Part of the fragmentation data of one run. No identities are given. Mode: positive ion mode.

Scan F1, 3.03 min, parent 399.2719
strong (>30%): 399.2731
medium (5-30%): 115.0866
weak (<5%): 69.9289 86.0389 98.0602 249.0207 312.8267

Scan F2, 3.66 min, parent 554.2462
strong (>30%): 554.2463
medium (5-30%): 86.0968 120.0813 256.8735 344.0477 518.2226 536.2359

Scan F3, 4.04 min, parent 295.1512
strong (>30%): 295.1499
medium (5-30%): 67.0546 81.0699 93.0700 95.0856 107.0857 147.1173 171.1166 244.9096 277.2171

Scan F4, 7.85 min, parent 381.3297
strong (>30%): 145.0430 381.3299
medium (5-30%): 129.0478 131.0274
weak (<5%): 74.9134

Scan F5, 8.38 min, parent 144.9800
strong (>30%): 121.9662
medium (5-30%): 62.9295 103.9556
weak (<5%): 144.9822

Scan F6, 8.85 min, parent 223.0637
strong (>30%): 61.9135 85.8758 91.9126 223.0641

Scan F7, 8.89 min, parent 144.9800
strong (>30%): 121.9662
medium (5-30%): 62.9295 103.9556
weak (<5%): 144.9825

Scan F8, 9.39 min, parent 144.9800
strong (>30%): 121.9662
medium (5-30%): 62.9295 103.9557

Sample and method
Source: Mus musculus
Mass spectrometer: Q Exactive
Latitude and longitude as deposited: 40.10 N, 107.25 W
Material: feces
Setting: normal light:dark cycle
Strain: C57BL/6N
Method: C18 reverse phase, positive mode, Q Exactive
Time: day -1
Treatment: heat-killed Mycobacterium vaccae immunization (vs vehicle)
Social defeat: SHC
Title: ONR Primary - Stool
Keywords: GNPS, stool, sleep, metabolomics
